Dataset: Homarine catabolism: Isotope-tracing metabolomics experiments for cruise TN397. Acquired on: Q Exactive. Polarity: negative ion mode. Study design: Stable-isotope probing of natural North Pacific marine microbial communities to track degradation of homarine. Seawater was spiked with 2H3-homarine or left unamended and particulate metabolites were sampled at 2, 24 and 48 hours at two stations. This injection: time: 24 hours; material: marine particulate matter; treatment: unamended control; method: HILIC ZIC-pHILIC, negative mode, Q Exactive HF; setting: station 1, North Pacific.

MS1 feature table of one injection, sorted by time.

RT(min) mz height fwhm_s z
21.52 113.0346 2.6e5 182 -
21.52 176.0460 1.1e5 30 -
21.52 168.0408 6.4e4 12 -
21.52 144.0195 5.7e4 30 -
21.52 199.0735 5.2e4 40 -
21.52 226.0735 5.1e4 28 -
21.52 178.0729 5.1e4 11 -
21.52 219.0885 4.8e4 30 -
21.52 126.0664 4.2e4 8 -
21.55 218.0681 5.0e4 30 -
21.56 117.0198 1.6e5 19 -
21.56 97.0032 8.6e4 19 -
21.56 213.0735 5.1e4 10 -
21.56 188.0937 4.4e4 19 -
21.59 61.0088 1.2e5 7 -
21.59 61.9982 1.2e5 37 -
21.61 124.0394 4.3e4 26 -
21.62 113.0346 2.1e5 18 -
21.62 181.0725 5.2e4 32 -
21.62 108.0323 4.9e4 5 -
21.64 76.9902 4.7e5 41 -
21.64 119.0353 7.9e4 5 -
21.64 168.0408 5.1e4 6 -
21.66 61.0044 1.1e5 9 -
21.66 61.0270 9.7e4 42 -
21.66 149.9619 5.4e4 62 -
21.66 109.9410 4.3e4 26 -
21.69 99.0553 5.9e4 70 -
21.70 115.0291 1.0e5 12 -
21.70 61.0361 9.8e4 33 -
21.72 133.9842 2.2e5 114 -
21.73 113.0234 4.7e4 11 -
21.73 156.9424 4.2e4 21 -
21.75 132.0387 5.7e4 48 -
21.76 133.9842 1.9e5 9 -
21.76 61.0099 1.1e5 7 -
21.76 164.0570 5.5e4 6 -
21.76 99.0077 5.2e4 29 -
21.78 230.1048 5.7e4 89 -
21.78 124.0142 4.4e4 29 -
21.79 213.0892 5.9e4 27 -
21.79 119.0434 5.5e4 6 -
21.79 110.0369 4.3e4 9 -
21.79 160.0702 4.2e4 7 -
21.83 101.0233 1.6e5 28 -
21.83 211.0736 4.2e4 8 -
21.84 61.0087 1.6e5 14 -
21.84 69.0163 7.1e4 22 -
21.86 139.0505 1.7e5 28 -
21.86 117.0197 1.5e5 5 -
21.86 158.0465 1.3e5 22 -
21.86 107.0369 8.4e4 16 -
21.86 229.0843 6.0e4 22 -
21.86 114.0550 5.6e4 14 -
21.87 61.0367 7.6e4 11 -
21.87 102.0186 5.3e4 77 -
21.87 137.0711 5.1e4 41 -
21.87 170.0466 4.5e4 20 -
21.90 207.9530 5.7e4 11 -
21.90 232.0840 5.5e4 10 -
21.92 122.0238 7.6e4 54 -
21.93 61.0430 5.0e4 5 -
21.93 180.0410 5.0e4 16 -
21.93 218.0682 4.3e4 8 -
21.97 61.0044 1.3e5 8 -
21.98 219.0886 7.0e4 53 -
22.00 114.0186 1.9e5 49 -
22.00 202.0731 1.9e5 45 -
22.00 207.0885 7.2e4 23 -
22.00 203.0572 7.0e4 50 -
22.00 110.0369 4.5e4 9 -
22.01 135.0384 7.7e4 6 -
22.01 150.9587 5.0e4 27 -
22.03 117.0198 1.6e5 9 -
22.03 164.0570 5.5e4 12 -
22.03 109.0033 4.4e4 9 -
22.03 123.0667 4.2e4 18 -
22.04 283.2647 5.1e4 20 -
22.06 103.0291 4.2e4 18 -
22.09 61.0358 1.1e5 6 -
22.12 112.9982 2.7e5 33 -
22.12 210.0593 2.6e5 17 1
22.12 96.0192 1.6e5 22 -
22.12 112.0142 1.5e5 15 -
22.12 107.0368 1.4e5 7 -
22.12 214.0810 1.3e5 7 -
22.12 157.0070 1.3e5 4 -
22.12 215.0741 1.3e5 16 -
22.12 141.0007 1.1e5 25 -
22.12 119.0353 1.0e5 14 -
22.12 95.0604 9.5e4 44 -
22.12 82.9599 7.9e4 45 -
22.12 180.0773 7.8e4 70 -
22.12 168.0408 6.5e4 26 -
22.12 241.0846 6.2e4 5 -
22.12 153.0662 6.0e4 35 -
22.12 124.0394 5.1e4 14 -
22.12 121.0034 4.6e4 31 -
22.12 211.0737 4.4e4 15 -
22.14 68.0243 1.5e5 10 -
22.14 128.0092 9.9e4 11 -
22.14 148.0621 8.5e4 62 -
22.14 136.0143 7.0e4 32 -
22.14 217.0728 6.6e4 17 -
22.14 99.0553 5.9e4 13 -
22.15 94.0036 2.1e5 37 -
22.15 72.9919 1.7e5 38 -
22.15 127.0140 6.8e4 31 -
22.15 255.1003 5.1e4 11 -
22.15 198.0228 4.8e4 13 -
22.15 91.0119 4.7e4 7 -
22.15 229.0845 4.5e4 12 -
22.17 99.0189 4.8e5 37 -
22.17 93.0195 1.9e5 8 -
22.17 123.0302 1.3e5 8 -
22.17 200.0575 9.1e4 56 -
22.17 211.9121 6.0e4 8 -
22.17 228.0698 5.4e4 13 -
22.17 134.0544 5.0e4 15 -
22.17 96.0318 4.4e4 13 -
22.17 124.0142 4.2e4 5 -
22.20 96.9590 4.9e5 4 -
22.20 112.0393 1.6e5 15 -
22.20 93.0204 1.1e5 4 -
22.22 143.1069 1.9e5 174 -
22.22 143.0706 4.2e4 12 -
22.23 76.9902 5.3e5 25 -
22.23 61.1153 2.7e5 13 -
22.23 61.0046 1.3e5 6 -
22.23 100.9982 4.9e4 21 -
22.23 131.9906 4.4e4 10 -
22.23 222.9298 4.2e4 6 -
22.25 133.0398 2.4e5 48 -
22.25 199.0621 7.0e4 57 -
22.25 96.0274 4.8e4 12 -
22.26 135.0303 1.7e5 24 -
22.26 155.0356 7.2e4 69 -
22.26 125.0711 6.3e4 133 -
22.26 207.0885 5.9e4 42 -
22.26 164.0572 5.6e4 19 -
22.26 163.0506 4.6e4 12 -
22.28 135.0191 9.7e4 38 -
22.28 230.1048 4.9e4 15 -
22.28 244.0842 4.6e4 8 -
22.29 115.0503 7.9e4 76 -
22.29 61.0270 7.5e4 18 -
22.29 109.9410 7.3e4 44 -
22.29 181.0726 5.1e4 19 -
22.31 104.0243 1.7e5 18 -
22.31 190.0730 1.4e5 37 -
22.31 131.0434 8.1e4 11 -
22.31 126.0187 7.3e4 89 -
22.31 146.0464 7.3e4 23 -
22.31 218.0681 6.1e4 28 -
22.31 188.0937 4.6e4 16 -
22.31 119.0479 4.5e4 10 -
22.32 201.0779 1.3e5 39 -
22.32 206.0681 4.6e4 11 -
22.34 114.0550 4.6e4 9 -
22.35 169.0514 1.0e5 22 -
22.35 177.0412 9.2e4 26 -
22.35 66.0166 8.7e4 59 -
22.35 243.1000 7.6e4 24 -
22.35 170.0466 7.1e4 22 -
22.35 229.0843 6.4e4 20 -
22.35 185.0464 6.2e4 40 -
22.35 211.0736 5.0e4 9 -
22.35 246.1000 4.6e4 15 -
22.35 139.0141 4.5e4 30 -
22.37 125.0347 4.7e5 39 -
22.37 69.0082 4.6e5 39 -
22.37 160.0622 1.5e5 21 -
22.37 79.0290 1.4e5 37 -
22.37 137.0460 1.4e5 38 -
22.37 142.0402 1.0e5 38 -
22.37 155.0455 8.1e4 44 -
22.37 109.0509 6.1e4 6 -
22.37 199.0735 5.0e4 54 -
22.39 175.0620 4.4e5 44 -
22.39 138.0300 2.1e5 23 -
22.39 178.0617 1.5e5 37 -
22.39 61.0359 1.2e5 16 -
22.39 107.0369 1.1e5 38 -
22.39 176.0824 7.2e4 20 -
22.39 192.0775 6.1e4 17 -
22.39 144.0195 5.1e4 34 -
22.39 87.0270 4.4e4 6 -
22.40 162.0666 3.8e5 32 -
22.40 149.0461 3.6e5 37 -
22.40 187.0621 2.5e5 39 -
22.40 96.0556 2.2e5 84 -
22.40 84.0273 1.3e5 38 -
22.40 154.0614 1.3e5 28 -
22.40 228.0890 9.8e4 32 -
22.40 255.1000 4.9e4 7 -
22.42 121.0397 5.1e5 35 -
22.42 96.0080 2.6e5 84 -
22.42 215.0937 5.5e4 11 -
22.42 228.0699 5.3e4 34 -
22.42 143.0453 4.8e4 9 -
